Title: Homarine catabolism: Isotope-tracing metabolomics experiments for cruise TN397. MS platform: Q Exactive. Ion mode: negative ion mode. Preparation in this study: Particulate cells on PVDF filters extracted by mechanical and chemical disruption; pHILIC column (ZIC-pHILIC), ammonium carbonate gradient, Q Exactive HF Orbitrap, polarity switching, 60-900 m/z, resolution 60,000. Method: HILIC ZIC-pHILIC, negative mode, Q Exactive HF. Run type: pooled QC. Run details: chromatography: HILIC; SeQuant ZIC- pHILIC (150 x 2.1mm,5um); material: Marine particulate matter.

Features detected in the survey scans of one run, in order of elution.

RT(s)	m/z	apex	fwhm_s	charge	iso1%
774	144.0194	5.9e4	10	-	-
774	131.0604	5.9e4	20	-	-
774	224.0940	5.4e4	9	-	-
774	214.1094	5.3e4	8	-	-
774	181.0724	5.1e4	7	-	-
775	111.0553	6.2e5	36	-	-
775	97.0396	5.4e5	39	-	-
775	67.0289	3.8e5	31	-	-
775	152.0457	2.3e5	21	-	-
775	110.0430	2.3e5	26	-	-
775	98.0348	2.2e5	8	-	-
775	94.0035	1.9e5	21	-	-
775	127.0503	1.7e5	19	-	-
775	117.0196	1.7e5	13	-	-
775	72.0079	1.4e5	37	-	-
775	151.0505	1.4e5	24	-	-
775	137.0459	1.3e5	27	-	-
775	80.0242	9.2e4	31	-	-
775	109.0032	7.4e4	35	-	-
775	218.0680	6.8e4	22	-	-
775	168.0407	5.7e4	14	-	-
775	156.0407	5.1e4	10	-	-
776	323.0289	1.1e5	18	-	-
776	155.0453	7.1e4	27	-	-
776	126.0187	5.2e4	19	-	-
777	237.1242	6.7e4	45	-	-
778	99.0189	4.3e5	47	-	-
779	135.0666	1.6e5	16	-	-
779	117.0448	1.3e5	32	-	-
779	66.0166	8.1e4	37	-	-
779	218.1044	6.8e4	28	-	-
779	194.9055	5.5e4	35	-	-
779	341.1091	1.4e5	10	-	-
779	137.0710	1.0e5	39	-	-
779	243.0998	8.4e4	16	-	-
779	115.0058	6.7e4	42	-	-
779	181.0513	5.0e4	9	-	-
781	177.0398	3.5e5	12	-	-
781	115.0138	1.2e5	13	-	-
781	61.0270	8.1e4	12	-	-
782	139.0615	6.4e4	16	-	-
783	115.0753	2.3e5	12	-	-
783	107.0369	1.3e5	11	-	-
783	100.0029	1.0e5	72	-	-
783	121.0590	9.5e4	23	-	-
783	124.0587	7.8e4	17	-	-
783	112.0505	7.7e4	44	-	-
783	160.0702	7.6e4	51	-	-
783	112.0141	7.1e4	36	-	-
783	124.0393	5.8e4	13	-	-
783	156.0406	5.4e4	5	-	-
783	220.0837	4.9e4	18	-	-
784	141.0006	9.8e4	49	-	-
784	82.9598	7.0e4	43	-	-
785	415.1459	1.2e5	14	-	-
785	188.0936	8.7e4	37	-	-
785	99.0553	6.1e4	34	-	-
785	112.0029	5.8e4	43	-	-
786	117.0196	1.8e5	22	-	-
789	61.0270	1.0e5	9	-	-
789	105.9824	5.1e4	7	-	-
790	61.0174	6.3e5	8	-	-
790	173.9568	5.7e4	15	-	-
791	100.9845	1.4e5	154	-	-
791	152.9703	5.8e4	18	-	-
791	80.0106	5.1e4	52	-	-
792	115.0390	1.4e5	35	-	-
792	176.0275	7.8e4	9	-	-
792	129.0547	7.3e4	76	-	-
792	333.0597	4.9e4	7	-	-
793	73.0157	3.4e5	4	-	-
793	111.0189	3.3e5	14	-	-
793	121.0286	2.2e5	29	-	-
793	140.0456	1.8e5	17	-	-
793	103.0291	5.7e4	29	-	-
794	61.0020	2.6e5	7	-	-
795	165.0186	6.4e5	12	-	-
795	140.9646	1.3e5	95	-	-
795	143.0354	8.0e4	12	-	-
795	243.1001	5.7e4	11	-	-
795	127.0139	4.8e4	14	-	-
796	144.0558	2.9e5	14	-	-
796	202.0730	2.2e5	14	-	-
796	161.0461	2.0e5	14	-	-
796	164.0458	1.7e5	13	-	-
796	139.0504	1.5e5	27	-	-
796	183.0671	1.3e5	22	-	-
796	201.0778	1.2e5	14	-	-
796	213.0892	9.1e4	12	-	-
796	239.1054	9.0e4	11	-	-
796	232.0840	8.3e4	18	-	-
796	182.0566	6.2e4	11	-	-
796	96.0443	5.7e4	30	-	-
796	126.0663	5.5e4	6	-	-
796	219.0883	5.5e4	10	-	-
796	131.0605	5.5e4	11	-	-
796	113.0233	5.4e4	31	-	-
796	187.0733	5.0e4	8	-	-
797	158.0464	1.4e5	13	-	-
797	61.0269	9.8e4	13	-	-
799	237.0893	6.5e4	11	-	-
799	241.0844	5.9e4	11	-	-
799	88.0393	4.9e4	10	-	-
799	131.0434	4.9e4	24	-	-
800	137.0540	8.0e4	13	-	-
800	66.0166	6.8e4	7	-	-
801	172.9762	6.9e4	44	-	-
801	322.0447	5.7e4	11	-	-
801	61.0064	5.1e4	6	-	-
801	164.0651	4.9e4	28	-	-
802	76.9902	2.5e5	29	-	-
802	230.1047	7.8e4	11	-	-
802	92.0130	6.8e4	12	-	-
802	135.0384	6.1e4	17	-	-
802	199.0620	5.8e4	20	-	-
802	144.0194	5.7e4	8	-	-
802	99.0076	5.2e4	37	-	-
803	89.0232	1.6e5	25	-	-
803	138.0187	9.3e4	18	-	-
803	61.0430	6.1e4	6	-	-
803	173.0826	2.2e5	14	-	-
803	61.0359	1.3e5	8	-	-
803	85.0396	7.7e4	34	-	-
804	182.0466	6.0e4	13	-	-
804	119.0434	5.4e4	15	-	-
806	103.0026	4.8e5	10	-	-
806	134.9809	1.3e5	69	-	-
807	115.0754	2.9e5	46	-	-
807	214.0807	7.4e4	16	-	-
808	191.9751	5.9e4	75	-	-
809	61.0174	6.1e5	6	-	-
809	117.0196	1.2e5	13	-	-
809	167.0567	5.5e4	14	-	-
810	108.0192	5.0e5	15	-	-
810	124.0506	4.2e5	6	-	-
810	177.0775	2.7e5	15	-	-
810	115.0026	1.5e5	21	-	-
810	132.0293	7.4e4	8	-	-
810	85.0031	6.7e4	29	-	-
810	112.0505	6.3e4	13	-	-
810	68.0242	6.0e4	11	-	-
810	168.0772	5.4e4	13	-	-
810	114.0550	5.3e4	5	-	-
810	158.0546	4.9e4	8	-	-
811	132.0387	6.1e4	23	-	-
812	90.0086	5.1e5	10	-	-
813	130.0401	5.7e5	8	-	-
813	187.0620	1.8e5	10	-	-
813	213.0891	7.9e4	6	-	-
813	158.0352	6.3e4	8	-	-
813	119.0478	5.8e4	7	-	-
813	117.0910	5.4e4	8	-	-
813	83.0320	5.3e4	11	-	-
813	165.0409	4.9e4	8	-	-
813	91.0389	4.8e4	15	-	-
813	121.0590	4.8e4	16	-	-
814	119.0241	2.1e5	10	-	-
814	162.0302	6.1e4	9	-	-
814	230.1046	6.1e4	8	-	-
814	123.0666	5.6e4	9	-	-
814	237.0892	4.9e4	6	-	-
815	199.0734	6.9e4	22	-	-
815	176.0571	6.0e4	16	-	-
815	66.0166	5.5e4	9	-	-
815	226.0732	5.2e4	10	-	-
815	133.9841	1.1e5	103	-	-
816	61.0430	6.5e4	9	-	-
816	192.9719	5.4e4	49	-	-
817	98.9657	6.5e5	8	-	-
817	124.0587	5.8e4	18	-	-
817	190.0617	5.2e4	29	-	-
817	139.0616	5.0e4	14	-	-
818	214.0808	7.8e4	17	-	-
819	132.9833	4.5e5	104	-	-
819	61.0011	3.9e5	8	-	-
819	76.9902	2.8e5	18	-	-
819	93.0198	5.4e4	12	-	-
821	118.0400	6.2e5	6	-	-
821	124.0506	5.9e5	14	-	-
821	95.0239	5.7e5	7	-	-
821	117.0190	1.6e5	9	-	-
821	135.0190	8.9e4	13	-	-
821	96.0192	8.4e4	33	-	-
821	176.0459	7.4e4	16	-	-
821	141.0296	6.7e4	36	-	-
825	61.0272	7.8e4	15	-	-
825	61.0367	5.8e4	7	-	-
829	241.0118	6.1e4	7	-	-
829	61.0045	5.4e4	9	-	-
830	214.0805	9.0e4	18	-	-
830	82.9598	7.0e4	45	-	-
830	61.0173	5.2e5	10	-	-
830	289.0333	1.1e5	22	-	-
833	86.0236	3.2e5	36	-	-
833	88.0029	1.1e5	90	-	-
833	61.0430	4.8e4	29	-	-
833	112.9982	1.6e5	72	-	-
834	115.0058	6.0e4	6	-	-
835	179.0555	2.2e5	9	-	-
835	129.0911	9.1e4	25	-	-
